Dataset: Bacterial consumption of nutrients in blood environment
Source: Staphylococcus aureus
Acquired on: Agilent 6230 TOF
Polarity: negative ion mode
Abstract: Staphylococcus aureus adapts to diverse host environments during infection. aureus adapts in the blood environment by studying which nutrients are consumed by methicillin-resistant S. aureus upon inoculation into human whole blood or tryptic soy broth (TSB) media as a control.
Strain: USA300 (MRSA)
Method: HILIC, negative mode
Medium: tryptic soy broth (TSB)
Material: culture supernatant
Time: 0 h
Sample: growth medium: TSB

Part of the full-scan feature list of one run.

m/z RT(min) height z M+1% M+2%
311.046 6.98 2.4e4 - - -
313.097 6.98 2.2e4 1 23 -
267.092 6.98 1.0e4 - - -
304.033 6.98 6.7e3 - - -
305.077 7.00 4.0e4 - - -
403.163 7.00 8.7e3 - - -
251.099 7.00 8.6e3 - - -
165.075 7.00 8.6e3 - - -
280.098 7.00 8.1e3 - - -
756.314 7.00 7.2e3 1 42 -
652.370 7.00 7.0e3 - - -
345.176 7.01 2.1e4 1 20 -
688.327 7.01 1.5e4 1 38 -
211.082 7.03 2.4e4 - - -
405.139 7.03 2.1e4 1 20 -
420.149 7.05 3.4e4 1 22 -
337.150 7.05 3.1e4 1 19 -
511.255 7.05 2.9e4 1 24 -
332.920 7.05 2.4e4 - - -
650.387 7.05 2.2e4 1 34 -
306.155 7.05 1.9e4 - - -
666.345 7.05 1.6e4 1 40 -
484.869 7.05 1.4e4 - - -
449.236 7.05 1.4e4 - - -
552.857 7.05 1.3e4 - - -
349.169 7.05 1.3e4 1 25 -
636.819 7.05 9.3e3 - - -
718.371 7.05 8.1e3 1 50 -
704.807 7.05 8.0e3 - - -
788.768 7.05 7.3e3 - - -
240.087 7.05 6.4e3 - - -
352.161 7.06 4.2e4 1 25 -
349.111 7.06 1.6e4 1 21 -
416.882 7.06 1.6e4 - - -
500.844 7.06 1.1e4 - - -
568.831 7.06 9.7e3 - - -
652.792 7.06 9.0e3 - - -
720.781 7.06 7.7e3 - - -
266.932 7.06 6.5e3 - - -
348.895 7.08 2.2e4 - - -
432.855 7.08 1.6e4 - - -
218.935 7.08 1.6e4 - - -
281.123 7.08 1.2e4 - - -
442.226 7.08 1.2e4 - - -
584.805 7.08 1.1e4 - - -
148.050 7.08 7.9e3 - - -
736.754 7.08 7.7e3 - - -
820.715 7.08 7.1e3 - - -
516.817 7.10 1.5e4 - - -
668.766 7.10 8.3e3 - - -
752.727 7.10 7.4e3 - - -
836.690 7.11 7.6e3 - - -
321.051 7.13 4.8e4 - - -
364.868 7.13 2.7e4 - - -
600.779 7.13 1.2e4 - - -
700.714 7.13 1.0e4 - - -
129.964 7.13 8.7e3 - - -
214.918 7.13 8.6e3 - - -
852.664 7.13 7.6e3 - - -
488.975 7.13 6.9e3 - - -
702.714 7.13 6.6e3 - - -
212.919 7.15 5.1e4 - - -
380.842 7.15 2.3e4 - - -
448.830 7.15 2.3e4 - - -
532.791 7.15 1.8e4 1 13 -
616.753 7.15 1.3e4 - - -
768.701 7.15 1.0e4 - - -
450.828 7.15 8.1e3 - - -
784.676 7.15 7.8e3 - - -
282.906 7.15 7.0e3 - - -
684.740 7.16 1.1e4 - - -
405.013 7.18 1.3e4 - - -
323.051 7.20 8.6e3 - - -
250.029 7.23 7.7e3 - - -
322.055 7.23 6.9e3 - - -
114.054 7.25 1.8e4 - - -
182.043 7.25 1.5e4 - - -
198.016 7.25 8.5e3 - - -
266.003 7.25 7.8e3 - - -
702.797 7.26 7.3e3 - - -
434.941 7.26 6.4e3 - - -
534.876 7.28 9.8e3 - - -
382.928 7.30 1.4e4 - - -
618.836 7.30 8.5e3 - - -
602.863 7.30 6.7e3 - - -
770.783 7.30 6.4e3 - - -
466.889 7.31 9.7e3 - - -
201.086 7.31 9.6e3 - - -
301.054 7.31 8.8e3 - - -
550.850 7.33 7.2e3 - - -
407.099 7.33 6.5e3 - - -
282.993 7.35 2.0e4 - - -
298.967 7.35 2.0e4 - - -
366.954 7.35 1.3e4 - - -
450.916 7.35 1.2e4 - - -
285.078 7.35 7.8e3 - - -
217.005 7.35 7.7e3 - - -
267.018 7.36 1.0e4 - - -
686.823 7.36 6.5e3 - - -
182.048 7.38 1.1e4 - - -
182.053 7.45 8.6e3 - - -
947.129 7.50 1.2e4 1 39 31
665.213 7.51 3.8e4 1 29 11
779.206 7.51 1.8e4 1 35 -
963.102 7.51 1.4e4 1 38 38
701.192 7.51 1.1e4 1 27 47
879.141 7.53 2.6e4 1 40 26
1031.089 7.53 8.9e3 1 43 -
1047.064 7.53 8.4e3 - - -
785.153 7.53 7.1e3 1 36 73
863.167 7.55 1.7e4 1 36 21
345.176 7.63 2.4e4 - - -
154.976 7.66 7.4e3 - - -
652.373 7.70 1.3e4 1 41 -
232.092 7.73 9.8e3 - - -
322.052 7.73 7.3e3 - - -
130.957 7.75 2.9e4 - - -
618.751 7.75 6.6e3 - - -
534.790 7.76 7.3e3 - - -
301.000 7.76 6.7e3 - - -
1022.577 7.78 7.0e3 - - -
198.945 7.80 8.9e3 - - -
280.907 7.83 3.3e4 - - -
791.333 7.83 7.3e3 1 54 -
460.329 7.83 6.5e3 - - -
306.073 7.86 9.2e3 - - -
281.123 7.86 8.9e3 - - -
1021.603 7.88 8.4e3 - - -
192.076 7.90 1.4e4 - - -
718.373 7.90 8.9e3 - - -
868.637 7.90 6.4e3 - - -
734.348 7.93 2.1e4 1 39 21
650.387 7.95 5.3e4 1 38 -
298.880 7.96 8.8e3 - - -
366.867 8.00 8.0e3 - - -
349.112 8.01 1.4e4 - - -
849.374 8.01 1.2e4 1 39 23
811.418 8.01 9.5e3 1 59 -
548.765 8.03 1.2e4 - - -
296.881 8.05 3.2e4 1 8 -
202.891 8.06 8.7e3 - - -
382.841 8.06 8.3e3 - - -
632.727 8.08 8.7e3 - - -
370.815 8.08 7.8e3 - - -
202.082 8.08 7.0e3 - - -
426.234 8.11 3.1e4 1 30 -
466.802 8.11 6.7e3 - - -
716.688 8.11 6.7e3 - - -
442.229 8.13 4.9e4 1 25 -
1021.643 8.13 8.1e3 - - -
526.191 8.15 1.3e4 - - -
510.205 8.15 9.7e3 - - -
704.303 8.16 2.3e4 - - -
464.804 8.18 1.7e4 1 12 -
313.096 8.20 9.5e3 - - -
301.001 8.20 7.2e3 - - -
217.936 8.21 6.4e3 - - -
286.853 8.25 7.7e3 - - -
705.307 8.26 8.6e3 1 44 -
1098.561 8.26 8.4e3 1 67 -
246.109 8.26 6.4e3 - - -
216.097 8.28 2.9e4 1 13 -
696.392 8.28 7.2e3 - - -
118.929 8.30 2.7e4 - - -
438.802 8.30 7.4e3 - - -
90.132 8.30 7.3e3 - - -
216.933 8.35 5.6e4 - - -
218.932 8.35 4.5e4 - - -
968.005 8.35 2.2e4 - - -
187.107 8.35 1.2e4 - - -
120.927 8.40 1.1e4 - - -
220.932 8.45 1.1e4 - - -
111.863 8.45 6.7e3 - - -
412.219 8.46 2.5e4 1 28 -
141.923 8.46 6.8e3 - - -
120.037 8.53 1.5e4 - - -
1037.994 8.53 6.7e3 - - -
428.215 8.55 7.8e3 - - -
173.091 8.56 1.9e4 - - -
354.840 8.56 7.5e3 - - -
218.077 8.56 6.4e3 - - -
459.325 8.58 1.4e4 - - -
136.986 8.61 6.7e3 - - -
621.200 8.61 6.5e3 - - -
220.938 8.65 7.0e3 - - -
258.049 8.66 1.3e4 - - -
685.361 8.66 7.0e3 1 49 -
182.987 8.66 6.8e3 - - -
65.999 8.68 1.4e4 - - -
210.065 8.70 1.2e4 - - -
677.544 8.70 8.7e3 - - -
131.081 8.70 8.0e3 - - -
672.334 8.71 2.7e4 - - -
1141.763 8.71 1.2e4 1 74 39
668.345 8.71 7.8e3 1 48 -
239.091 8.73 9.1e3 - - -
266.932 8.75 9.4e3 - - -
252.145 8.76 2.7e4 - - -
367.141 8.76 1.3e4 - - -
673.338 8.76 1.1e4 1 35 -
251.098 8.76 7.9e3 - - -
521.325 8.76 7.9e3 - - -
756.296 8.78 2.2e4 1 48 -
321.062 8.78 1.9e4 - - -
480.131 8.80 4.6e4 1 19 -
649.512 8.80 3.3e4 - - -
341.182 8.80 1.6e4 - - -
740.323 8.80 1.1e4 - - -
228.097 8.81 2.6e4 1 12 -
526.155 8.81 1.4e4 1 31 -
232.092 8.83 2.9e4 - - -
488.199 8.85 2.7e4 1 27 -
650.514 8.85 1.5e4 - - -
270.879 8.86 7.0e3 - - -
136.985 8.90 9.0e3 - - -
224.076 8.91 3.1e4 - - -
331.002 8.91 1.8e4 1 19 -
510.181 8.91 8.8e3 - - -
519.241 8.95 9.3e3 1 37 -
284.130 8.95 6.4e3 - - -
333.006 8.96 1.5e4 - - -
234.103 8.96 9.4e3 - - -
326.077 8.96 9.1e3 - - -
186.917 8.96 8.6e3 - - -
86.987 8.96 8.3e3 - - -
300.078 8.96 8.3e3 - - -
608.340 8.96 8.2e3 1 38 -
208.083 8.96 6.9e3 - - -
127.014 8.96 6.6e3 - - -
389.039 8.98 1.6e4 - - -
310.102 8.98 1.5e4 - - -
90.127 9.00 7.9e3 - - -
406.193 9.01 1.6e4 - - -
253.093 9.01 1.6e4 1 18 -
573.314 9.01 1.4e4 - - -
805.353 9.01 1.3e4 1 47 22
270.080 9.01 8.1e3 - - -
298.010 9.03 9.1e3 - - -
448.160 9.03 7.6e3 - - -
365.996 9.03 6.6e3 - - -
775.344 9.05 1.7e4 1 43 19
282.036 9.05 1.4e4 - - -
791.339 9.05 1.2e4 1 54 21
136.985 9.05 9.6e3 - - -
280.110 9.06 2.3e4 - - -
471.197 9.06 1.2e4 - - -
475.219 9.06 9.3e3 - - -
276.069 9.06 8.5e3 - - -
378.093 9.06 8.1e3 - - -
202.082 9.06 8.0e3 - - -
216.047 9.08 6.4e3 - - -
728.343 9.10 5.2e4 1 44 17
129.968 9.10 1.3e4 - - -
207.082 9.10 1.0e4 - - -
374.131 9.11 2.1e4 1 23 -
796.330 9.11 1.1e4 1 46 -
963.551 9.11 1.1e4 1 62 -
295.056 9.11 8.4e3 - - -
215.039 9.13 1.4e4 - - -
587.134 9.15 6.6e3 1 35 -
89.024 9.16 2.5e4 - - -
230.063 9.16 2.2e4 - - -
549.180 9.16 1.9e4 1 32 -
278.090 9.16 8.5e3 - - -
499.251 9.18 5.3e4 1 30 -
354.168 9.18 1.4e4 - - -
571.162 9.18 7.4e3 - - -
154.043 9.20 1.3e4 - - -
248.031 9.20 7.2e3 - - -
232.024 9.21 3.7e4 - - -
152.047 9.21 2.4e4 - - -
200.015 9.21 1.3e4 - - -
315.987 9.21 7.4e3 - - -
343.120 9.21 7.0e3 - - -
300.013 9.23 3.3e4 - - -
532.251 9.23 1.9e4 1 36 14
783.352 9.23 8.7e3 1 44 -
357.166 9.23 6.5e3 - - -
398.152 9.25 3.4e4 1 26 -
396.163 9.25 1.9e4 1 28 -
344.104 9.25 1.2e4 - - -
611.262 9.25 1.2e4 - - -
474.182 9.25 1.1e4 - - -
417.185 9.25 1.0e4 - - -
221.997 9.25 8.0e3 - - -
337.125 9.25 7.0e3 - - -
111.861 9.25 7.0e3 - - -
435.199 9.26 3.1e4 1 24 -
462.186 9.26 9.3e3 - - -
372.135 9.26 9.2e3 - - -
278.031 9.28 7.3e3 - - -
292.064 9.30 4.6e4 - - -
529.261 9.30 9.1e3 1 44 -
481.137 9.30 7.2e3 - - -
388.146 9.31 4.4e4 1 29 -
544.211 9.31 2.9e4 1 27 -
288.122 9.31 2.7e4 - - -
573.294 9.31 1.5e4 - - -
744.333 9.31 9.5e3 1 48 -
294.056 9.31 8.1e3 - - -
290.119 9.33 9.0e3 - - -
415.192 9.33 9.0e3 - - -
385.133 9.35 2.4e4 1 23 -
622.354 9.35 9.9e3 - - -
245.081 9.35 9.5e3 - - -
469.100 9.35 7.1e3 - - -
373.067 9.36 3.7e4 - - -
402.116 9.36 2.7e4 - - -
453.120 9.36 1.7e4 1 27 -
375.104 9.36 1.2e4 - - -
216.042 9.36 1.1e4 - - -
401.112 9.36 9.8e3 - - -
404.141 9.38 3.6e4 1 24 -
90.130 9.38 7.5e3 - - -
431.138 9.40 2.4e4 1 19 -
289.117 9.40 1.0e4 - - -
440.120 9.40 7.5e3 - - -
426.126 9.40 6.9e3 - - -
326.096 9.40 6.6e3 - - -
555.244 9.41 2.3e4 1 32 -
309.096 9.41 7.2e3 - - -
333.139 9.43 4.6e4 1 19 -
369.117 9.43 4.2e4 - - -
589.310 9.43 6.5e3 - - -
259.103 9.45 5.5e4 - - -
297.081 9.45 2.5e4 - - -
371.121 9.45 2.3e4 - - -
327.093 9.45 9.4e3 - - -
323.057 9.45 8.8e3 - - -
1021.594 9.45 7.6e3 - - -
703.233 9.46 8.4e3 - - -
644.246 9.46 8.3e3 1 43 43
928.364 9.46 6.6e3 1 64 -
576.268 9.48 3.5e4 1 38 14
884.399 9.48 3.2e4 1 42 17
531.195 9.48 3.1e4 1 27 -
333.076 9.48 2.0e4 - - -
372.111 9.48 1.4e4 - - -
906.382 9.48 1.4e4 1 45 -
569.231 9.48 1.4e4 - - -
584.301 9.48 1.3e4 1 38 -
571.237 9.48 1.3e4 - - -
642.202 9.48 1.2e4 - - -
525.191 9.48 1.1e4 - - -
366.126 9.48 1.0e4 - - -
448.170 9.48 8.0e3 1 37 -
363.066 9.48 6.7e3 - - -
635.247 9.50 4.0e4 1 33 14
620.216 9.50 4.0e4 1 29 11
417.129 9.50 2.6e4 - - -
328.089 9.50 1.6e4 - - -
651.222 9.50 9.3e3 - - -
498.197 9.50 7.4e3 - - -
563.230 9.50 6.9e3 - - -
693.207 9.50 6.8e3 1 57 55
522.230 9.51 1.9e4 1 31 -
824.382 9.51 1.5e4 1 53 19
851.363 9.51 1.5e4 1 49 26
873.346 9.51 9.8e3 1 57 50
976.545 9.51 8.6e3 1 57 -
585.226 9.51 8.2e3 - - -
438.232 9.51 7.8e3 - - -
654.290 9.51 6.8e3 - - -
494.227 9.56 5.6e4 1 23 10
370.122 9.56 3.8e4 - - -
513.265 9.56 1.6e4 - - -
329.147 9.56 7.3e3 - - -
324.115 9.58 2.2e4 - - -
490.240 9.58 2.2e4 - - -
516.211 9.58 1.4e4 1 28 -
314.088 9.58 1.3e4 - - -
392.105 9.58 1.1e4 - - -
598.245 9.58 6.8e3 - - -
392.108 9.59 9.1e3 - - -
387.112 9.61 1.9e4 - - -
581.218 9.61 1.3e4 - - -
1159.093 9.61 8.8e3 - - -
374.074 9.61 7.2e3 - - -
579.207 9.63 1.5e4 1 33 -
377.085 9.63 1.5e4 - - -
433.118 9.63 1.3e4 - - -
455.100 9.63 1.1e4 - - -
382.117 9.63 7.4e3 - - -
468.177 9.63 6.4e3 - - -
235.074 9.66 1.8e4 - - -
244.067 9.68 1.3e4 - - -
639.183 9.68 1.1e4 - - -
809.296 9.68 1.1e4 1 37 -
469.189 9.68 8.0e3 - - -
647.190 9.68 6.6e3 - - -
445.186 9.69 4.1e4 1 24 -
571.197 9.69 4.0e4 1 28 8
245.061 9.69 3.1e4 1 13 -
787.314 9.69 2.4e4 1 33 -
810.435 9.69 2.4e4 1 50 -
629.154 9.69 9.8e3 1 35 38
831.275 9.69 8.5e3 - - -
420.172 9.71 1.3e4 1 33 -
491.182 9.71 1.0e4 - - -
253.093 9.73 1.8e4 - - -
